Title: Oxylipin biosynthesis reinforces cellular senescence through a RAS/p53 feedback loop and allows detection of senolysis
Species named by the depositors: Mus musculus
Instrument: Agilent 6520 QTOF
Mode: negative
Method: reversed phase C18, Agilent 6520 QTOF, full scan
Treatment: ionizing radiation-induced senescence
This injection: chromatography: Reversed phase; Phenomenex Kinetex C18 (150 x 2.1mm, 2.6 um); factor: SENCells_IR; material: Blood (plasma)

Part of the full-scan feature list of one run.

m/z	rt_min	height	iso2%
184.178	17.14	8.7e2	-
217.003	17.17	2.0e3	-
377.200	17.17	1.9e3	-
271.167	17.17	1.5e3	-
229.179	17.17	1.2e3	-
450.296	17.17	8.4e2	-
271.218	17.17	8.4e2	-
425.297	17.17	7.6e2	-
276.168	17.19	1.0e3	-
145.051	17.19	9.3e2	-
1122.019	17.19	7.9e2	-
83.013	17.19	7.5e2	-
141.051	17.20	1.6e3	-
788.541	17.22	1.7e3	-
983.019	17.22	1.0e3	-
705.357	17.22	9.1e2	-
707.359	17.22	8.0e2	-
257.173	17.24	1.3e3	-
96.961	17.25	1.3e3	-
337.207	17.27	2.0e3	-
321.192	17.27	1.1e3	-
573.292	17.27	1.1e3	-
683.351	17.27	1.1e3	-
249.152	17.27	1.0e3	-
211.132	17.29	7.8e2	-
299.198	17.31	1.2e3	-
841.968	17.31	8.8e2	-
764.595	17.32	1.0e3	-
200.120	17.32	9.5e2	-
498.914	17.32	7.5e2	-
276.169	17.34	1.5e3	-
177.094	17.34	9.8e2	-
157.082	17.34	9.3e2	-
291.163	17.34	8.4e2	-
613.325	17.37	1.0e3	-
689.352	17.37	9.4e2	-
388.155	17.39	2.2e3	-
143.067	17.39	8.3e2	-
689.559	17.41	1.9e3	-
155.104	17.41	1.2e3	-
139.109	17.41	9.0e2	-
137.094	17.41	8.4e2	-
109.065	17.41	7.9e2	-
687.360	17.42	1.2e3	-
789.543	17.42	1.2e3	-
799.411	17.42	8.2e2	-
801.418	17.42	7.5e2	-
690.561	17.46	9.8e2	-
179.103	17.46	7.5e2	-
763.595	17.47	1.9e3	-
480.309	17.47	1.7e3	-
699.360	17.47	1.3e3	-
768.863	17.47	1.2e3	-
587.294	17.47	1.1e3	-
315.192	17.47	1.0e3	-
235.166	17.47	9.5e2	-
467.306	17.47	8.9e2	-
378.918	17.47	8.0e2	-
389.158	17.47	8.0e2	-
111.080	17.49	1.3e3	-
197.963	17.49	1.1e3	-
181.122	17.49	8.5e2	-
83.015	17.51	1.0e3	-
683.363	17.52	1.3e3	-
803.412	17.52	8.5e2	-
85.065	17.54	8.4e2	-
520.910	17.57	1.6e3	-
769.404	17.57	9.8e2	-
355.223	17.57	9.0e2	-
157.086	17.59	7.6e2	-
171.066	17.59	7.6e2	-
177.095	17.61	2.0e3	-
715.509	17.61	1.2e3	-
93.033	17.61	7.8e2	-
400.325	17.63	1.4e3	-
701.358	17.63	1.2e3	-
865.576	17.63	9.1e2	-
361.188	17.68	2.2e3	-
520.912	17.68	1.9e3	-
1036.997	17.68	1.1e3	-
615.306	17.68	8.9e2	-
221.156	17.69	9.6e2	-
125.060	17.69	8.9e2	-
116.971	17.69	7.7e2	-
281.245	17.71	1.5e3	-
145.050	17.71	9.9e2	-
353.255	17.71	8.0e2	-
697.367	17.73	1.2e3	-
815.560	17.73	1.0e3	-
829.425	17.73	8.4e2	-
983.013	17.73	7.9e2	-
555.373	17.73	7.9e2	-
141.090	17.76	1.6e3	-
325.234	17.78	1.3e3	-
699.358	17.78	1.1e3	-
709.944	17.78	7.9e2	-
362.945	17.79	1.2e3	-
153.092	17.79	1.1e3	-
357.236	17.79	9.1e2	-
165.091	17.79	7.6e2	-
